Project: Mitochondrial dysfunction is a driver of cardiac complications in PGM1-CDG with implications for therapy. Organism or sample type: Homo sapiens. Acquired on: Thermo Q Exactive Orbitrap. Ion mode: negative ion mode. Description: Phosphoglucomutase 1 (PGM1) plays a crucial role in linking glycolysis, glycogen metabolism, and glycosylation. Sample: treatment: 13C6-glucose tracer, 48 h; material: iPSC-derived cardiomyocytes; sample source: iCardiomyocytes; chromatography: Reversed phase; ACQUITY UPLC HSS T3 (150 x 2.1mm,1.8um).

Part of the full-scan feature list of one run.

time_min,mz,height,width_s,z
7.45,132.067,5.0e5,148,-
7.49,303.961,1.7e6,76,-
7.49,184.896,6.1e5,77,-
7.50,177.968,1.3e6,91,-
7.50,174.955,7.7e5,96,-
7.51,115.921,5.2e6,10,-
7.52,140.108,2.2e6,189,1
7.57,155.002,8.7e6,16,-
7.58,270.943,7.7e5,84,-
7.60,115.921,6.0e6,11,-
7.60,322.187,2.2e6,175,-
7.66,171.028,5.5e5,55,-
7.66,240.969,5.0e5,104,-
7.67,271.940,4.1e6,81,-
7.67,353.943,6.1e5,71,-
7.67,174.947,4.9e5,76,-
7.68,212.911,1.2e6,83,-
7.68,209.005,4.9e5,72,-
7.69,155.002,9.4e6,5,-
7.69,127.001,4.5e6,92,-
7.73,155.002,9.9e6,5,-
7.73,75.009,1.8e6,142,-
7.73,316.122,5.3e5,100,-
7.74,115.921,6.4e6,9,-
7.74,300.127,2.3e6,88,1
7.74,221.956,4.8e5,87,-
7.76,207.953,8.1e5,100,-
7.81,186.885,5.0e5,77,-
7.86,96.970,9.1e6,51,-
7.87,273.038,9.2e5,33,-
7.87,214.906,4.9e5,79,-
7.87,89.926,4.8e5,96,-
7.89,262.166,1.4e6,163,-
7.90,174.114,1.1e6,104,-
7.91,234.135,4.8e5,105,-
7.92,398.982,9.9e5,72,-
7.92,547.122,5.5e5,14,1
7.94,235.979,2.2e6,108,-
7.95,147.020,1.1e6,130,-
7.95,280.168,7.2e5,60,-
7.98,238.969,1.9e6,105,-
7.99,295.911,7.4e5,62,-
8.01,96.970,1.0e7,15,-
8.01,89.025,2.1e6,117,-
8.01,94.981,1.9e6,76,-
8.02,236.971,1.3e7,86,-
8.02,155.002,1.0e7,19,1
8.02,156.895,6.0e5,72,-
8.02,151.063,5.9e5,2,-
8.02,291.989,4.7e5,73,-
8.02,222.015,5.8e5,67,-
8.05,151.063,6.6e5,6,-
8.06,318.974,1.9e6,77,-
8.06,162.894,9.7e5,82,-
8.08,445.053,2.7e6,14,1
8.08,401.130,6.9e5,60,-
8.08,159.122,5.4e5,61,-
8.09,318.979,5.6e5,73,-
8.10,335.078,7.0e5,59,-
8.10,156.002,5.3e5,79,-
8.11,290.953,1.0e6,68,-
8.12,171.030,5.2e5,49,-
8.13,185.043,2.3e6,45,-
8.15,316.978,4.8e6,80,-
8.15,305.023,7.0e5,60,-
8.15,151.063,5.8e5,6,-
8.16,236.971,1.3e7,24,1
8.16,96.970,1.1e7,21,-
8.16,155.002,1.1e7,15,-
8.16,115.921,8.7e6,21,-
8.16,103.040,8.3e6,56,1
8.16,317.976,7.2e6,74,-
8.16,117.929,3.8e6,102,-
8.16,87.009,3.5e6,51,-
8.16,213.908,2.2e6,77,-
8.16,201.026,2.0e6,80,1
8.16,114.934,1.7e6,97,-
8.16,99.926,1.4e6,118,-
8.16,156.991,1.2e6,73,-
8.16,399.980,1.1e6,66,-
8.16,169.012,1.1e6,32,-
8.16,118.927,9.8e5,82,-
8.16,134.047,8.9e5,96,-
8.16,201.071,8.3e5,30,-
8.16,299.006,7.5e5,66,-
8.16,240.122,6.9e5,52,-
8.16,218.981,6.9e5,59,-
8.16,160.893,6.6e5,70,-
8.16,159.894,6.1e5,72,-
8.16,219.979,6.1e5,64,-
8.16,130.088,5.4e5,76,-
8.16,260.976,5.3e5,56,-
8.16,294.913,4.8e5,66,-
8.17,208.950,5.0e6,83,-
8.17,178.973,2.7e6,62,-
8.17,218.140,2.1e6,107,-
8.17,172.958,9.6e5,67,-
8.17,238.870,5.7e5,66,-
8.17,237.871,5.5e5,52,-
8.18,158.119,6.6e6,69,-
8.18,223.020,3.0e6,64,1
8.18,240.871,8.4e5,62,-
8.19,217.003,4.6e6,86,1
8.19,145.062,1.6e6,74,-
8.19,237.972,6.0e5,97,-
8.20,140.012,2.7e6,88,-
8.20,175.963,6.0e5,95,-
8.25,99.009,8.0e5,104,-
8.28,115.921,9.1e6,11,-
8.28,130.944,3.9e6,70,-
8.29,187.885,2.9e6,3,-
8.31,293.932,2.2e6,20,1
8.32,298.142,2.4e6,41,-
8.32,160.999,6.5e5,15,-
8.32,330.132,6.3e5,51,-
8.33,187.885,4.3e6,3,-
8.33,184.906,9.1e5,21,-
8.33,292.934,6.7e5,19,-
8.34,211.929,7.4e6,29,1
8.36,134.895,9.8e6,6,-
8.37,100.934,2.0e6,92,-
8.38,300.139,8.1e5,40,1
8.39,118.970,1.1e6,27,-
8.39,212.929,9.0e5,9,-
8.41,130.957,2.0e6,29,-
8.41,132.924,1.3e6,95,-
8.42,132.955,8.1e5,26,-
8.43,134.895,1.4e7,5,-
8.47,115.921,8.7e6,3,-
8.47,187.885,5.4e6,26,1
8.47,194.095,1.6e6,40,-
8.47,192.959,4.7e5,26,-
8.48,92.928,2.7e6,30,-
8.48,234.085,9.2e5,32,-
8.50,189.882,3.5e6,30,-
8.50,94.925,2.1e6,29,-
8.50,214.924,1.1e6,33,-
8.50,191.879,5.9e5,29,-
8.50,215.033,5.0e5,40,-
8.50,160.862,5.0e5,25,-
8.51,163.841,9.3e6,15,-
8.51,115.921,8.7e6,2,-
8.51,210.932,5.9e6,19,-
8.51,127.874,3.8e6,11,-
8.51,139.044,3.5e6,18,-
8.51,167.835,2.9e6,30,-
8.51,186.887,2.2e6,13,-
8.51,212.927,1.7e6,34,-
8.51,128.872,1.5e6,28,-
8.52,136.892,6.9e6,8,-
8.52,130.869,9.1e5,24,-
8.55,165.838,9.2e6,20,-
8.55,115.921,8.9e6,8,-
8.55,129.871,2.5e6,27,-
8.55,129.869,1.6e6,27,-
8.55,188.884,1.3e6,30,-
8.55,131.866,1.1e6,26,1
8.55,190.880,5.7e5,29,-
8.55,196.093,5.1e5,40,-
8.56,136.892,7.7e6,2,-
8.56,166.835,2.0e6,26,-
8.57,119.035,6.5e6,40,-
8.57,164.840,4.7e6,25,-
8.57,272.155,2.0e6,29,1
8.58,70.946,6.5e6,9,-
8.59,166.837,1.3e6,27,-
8.59,212.929,9.7e5,21,-
8.59,168.832,8.6e5,24,-
8.60,163.841,8.7e6,15,-
8.60,210.931,5.7e6,18,-
8.60,232.088,1.4e6,32,-
8.62,96.970,1.5e7,12,-
8.65,72.943,7.9e6,12,-
8.66,162.843,5.9e6,26,-
8.66,195.811,4.5e6,12,-
8.67,188.883,5.2e5,30,-
8.68,136.892,1.6e7,9,-
8.68,115.921,7.5e6,5,-
8.68,216.093,1.8e6,30,-
8.68,218.090,1.1e6,32,-
8.71,429.059,5.9e5,9,-
8.72,72.943,9.5e6,3,-
8.72,146.028,2.0e6,13,-
8.72,245.043,3.0e6,5,1
8.73,195.811,6.3e6,5,-
8.73,251.063,2.4e6,5,-
8.73,248.053,1.3e6,5,-
8.73,164.838,1.2e6,27,-
8.75,182.005,4.9e5,13,-
8.77,132.947,8.3e6,8,-
8.78,70.946,1.2e7,8,-
8.78,214.114,6.1e5,30,-
8.79,308.098,7.4e5,5,-
8.79,98.967,6.2e5,42,-
8.80,195.811,7.6e6,4,-
8.80,78.959,5.4e6,5,-
8.80,317.128,6.2e5,5,-
8.81,132.900,3.7e6,14,-
8.81,265.042,3.7e6,14,-
8.81,225.841,1.8e6,15,-
8.82,135.895,8.2e6,13,-
8.82,189.864,1.5e6,14,-
8.82,227.838,1.4e6,13,-
8.82,363.019,1.2e6,13,-
8.82,401.945,1.1e6,20,1
8.83,70.946,1.2e7,7,-
8.83,399.948,1.4e6,22,-
8.84,188.866,1.1e6,24,-
8.85,134.943,7.4e6,5,-
8.86,197.895,8.9e5,6,1
8.87,176.936,1.2e7,6,-
8.87,78.959,1.1e7,8,-
8.87,292.923,9.8e6,8,-
8.87,196.895,8.4e6,6,-
8.87,390.900,2.2e6,6,-
8.87,488.878,8.8e5,6,-
8.87,174.947,6.1e5,8,-
8.87,158.926,5.9e5,8,-
8.88,191.020,9.7e5,22,1
8.89,146.046,7.9e6,2,-
8.89,148.053,4.0e6,2,-
8.90,197.808,1.4e7,12,-
8.90,135.895,1.1e7,5,1
8.90,195.811,1.1e7,3,-
8.90,132.900,4.9e6,4,-
8.90,153.869,2.0e6,24,-
8.90,155.866,1.2e6,24,-
8.90,195.051,1.2e6,31,-
8.90,510.860,1.0e6,8,-
8.90,138.890,9.2e5,12,-
8.90,150.890,5.5e5,15,-
8.91,149.056,5.7e6,2,-
8.91,412.882,2.1e6,9,-
8.91,122.907,1.7e6,8,-
8.91,173.057,1.2e6,4,-
8.91,140.918,1.1e6,6,-
8.91,175.064,7.2e5,4,-
8.91,162.839,6.7e5,19,-
8.91,287.841,5.7e5,16,-
8.91,176.894,5.3e5,8,-
8.91,608.837,5.0e5,7,-
8.91,326.064,4.8e5,5,-
8.91,224.843,4.7e5,21,-
8.92,70.946,1.4e7,2,-
8.92,148.053,1.3e7,5,-
8.92,151.063,3.0e6,5,-
8.92,314.905,2.7e6,14,-
8.92,116.035,1.4e6,5,-
8.92,150.059,1.4e6,5,-
8.92,160.842,6.4e5,21,-
8.92,182.023,5.1e5,5,-
8.93,118.042,8.1e5,5,-
8.93,198.918,5.9e5,13,-
8.94,164.840,3.6e6,8,-
8.94,378.109,5.0e5,4,-
8.95,204.092,1.7e6,9,-
8.96,128.036,5.0e6,4,-
8.97,418.229,5.7e5,6,1
8.98,200.098,1.5e7,22,1
8.98,256.160,7.3e6,7,1
8.98,260.154,7.6e5,7,1
8.98,255.098,5.4e5,6,-
8.98,146.033,4.7e5,6,-
8.99,92.035,5.2e6,2,-
8.99,74.940,4.3e6,10,-
8.99,144.035,8.1e5,6,-
8.99,420.227,7.6e5,6,1
8.99,253.101,5.7e5,6,-
8.99,165.838,5.9e6,8,-
8.99,233.803,7.4e5,9,-
8.99,180.860,6.3e5,9,-
8.99,364.163,5.2e5,6,-
9.00,91.031,1.4e6,2,-
9.00,236.804,7.8e5,9,-
9.00,235.800,7.7e5,9,-
9.01,89.025,5.3e6,2,-
9.01,128.011,4.3e6,2,-
9.01,236.799,1.8e6,9,-
9.01,231.803,1.3e6,9,-
9.01,234.799,1.2e6,9,-
9.01,233.800,1.2e6,9,-
9.01,238.801,7.3e5,9,-
9.01,232.799,6.3e5,9,-
9.01,253.889,4.9e5,3,-
9.02,154.928,4.3e6,10,-
9.02,216.928,3.5e6,14,-
9.02,92.928,2.5e6,9,-
9.02,234.802,2.0e6,9,-
9.02,94.925,1.7e6,9,-
9.02,156.925,1.4e6,10,-
9.02,232.802,1.3e6,9,-
9.02,228.804,1.2e6,9,-
9.02,230.801,1.2e6,9,-
9.02,238.797,6.8e5,9,-
9.03,336.887,6.9e5,9,-
9.03,274.887,6.5e5,5,-
9.03,434.865,4.9e5,10,-
9.04,128.011,1.7e7,5,-
9.04,197.808,1.7e7,6,1
9.04,195.811,1.3e7,3,1
9.04,130.008,5.8e6,5,-
9.04,255.891,2.5e6,3,-
9.04,201.802,1.7e6,19,-
9.04,252.891,1.4e6,4,-
9.04,253.890,1.4e6,3,-
9.04,249.892,1.4e6,4,-
9.04,125.001,1.2e6,6,1
9.04,193.816,9.0e5,6,-
9.04,254.891,9.0e5,4,-
9.04,251.890,8.6e5,4,-
9.04,257.893,8.5e5,3,-
9.04,127.008,7.5e5,6,1
9.04,257.888,6.9e5,4,-
9.04,255.887,5.4e5,3,-
9.04,254.888,4.7e5,4,-
9.05,187.073,6.7e5,8,-
9.06,149.993,3.1e6,21,-
9.06,399.948,1.4e6,6,1
9.06,151.990,9.1e5,10,-
9.07,204.048,3.6e6,2,-
9.08,174.038,4.4e6,3,-
9.08,87.009,1.9e6,5,-
9.08,90.019,1.5e6,13,-
9.09,184.073,1.8e6,4,-
9.09,249.988,6.7e5,11,-
9.10,182.066,3.6e6,5,-
9.13,116.929,9.1e6,8,-
9.13,206.055,2.6e6,6,-
9.13,203.083,1.4e6,15,1
9.13,259.022,1.3e6,21,-
9.14,190.012,1.0e7,17,-
9.14,204.048,4.9e6,4,1
9.14,296.056,6.4e5,17,-
9.14,223.032,6.0e5,12,-
9.14,322.081,5.2e5,11,-
9.14,131.045,4.7e5,4,-
9.15,221.077,5.5e6,3,-
9.15,189.008,6.1e5,14,-
9.15,183.070,5.3e5,9,-
9.15,334.037,5.1e5,13,-
9.16,103.040,3.9e6,9,-
9.16,240.996,7.6e5,14,-
9.17,204.048,4.5e6,7,1
9.17,78.959,4.5e6,5,-
9.17,92.025,7.3e5,6,-
9.17,355.207,5.7e5,17,-
9.18,187.001,9.3e5,17,1
9.18,92.044,6.4e5,3,-
9.18,92.058,5.9e5,7,-
9.18,241.994,5.7e5,13,-
9.19,227.961,9.1e6,9,1
9.19,228.961,9.5e5,9,1
9.20,221.077,7.1e6,7,1
9.20,218.067,7.3e5,8,1
9.21,279.935,5.4e5,14,-
9.21,277.994,5.1e5,9,-
9.22,141.017,9.5e6,8,-
9.22,119.035,6.8e6,86,-
9.22,257.078,5.0e6,10,-
9.22,164.012,4.1e6,19,1
9.22,133.052,6.2e5,12,-
9.23,115.921,1.2e7,14,-
9.24,132.049,1.1e6,13,-
9.24,233.924,5.1e5,14,-
9.25,243.059,1.0e7,11,1
9.25,237.925,1.5e6,15,-
9.25,208.973,1.1e6,23,-
9.25,231.926,9.0e5,13,-
9.25,276.996,7.7e5,10,-
9.25,258.081,5.9e5,10,-
9.25,242.056,5.3e5,11,-
9.25,277.934,4.7e5,11,-
9.26,174.038,9.7e6,24,-
9.26,226.012,8.2e6,13,1
9.26,188.023,2.0e6,19,-
9.26,207.975,1.5e6,22,-
9.26,235.924,9.9e5,14,-
9.26,234.925,8.6e5,16,-
9.26,292.069,8.2e5,12,1
9.26,209.971,5.6e5,21,-
9.27,128.039,1.1e6,5,-
9.27,240.049,1.1e6,11,1
9.27,111.020,6.6e5,185,-
9.27,184.929,4.9e5,23,-
9.28,279.060,2.6e6,10,-
9.28,224.023,1.2e6,10,-
9.28,128.040,5.9e5,9,-
9.28,236.925,5.6e5,14,-
9.28,173.034,5.6e5,18,-
9.28,287.052,4.8e5,10,-
9.29,128.038,3.1e6,6,-
9.29,244.974,6.1e5,10,-
9.30,239.927,6.3e5,13,-
9.31,247.994,3.0e6,12,1
9.31,185.994,1.9e6,11,-
9.31,218.064,9.6e5,14,-
9.31,243.976,7.5e5,8,-
9.31,187.991,6.3e5,11,-
9.32,115.921,1.7e7,3,-
9.32,210.039,6.1e6,10,1
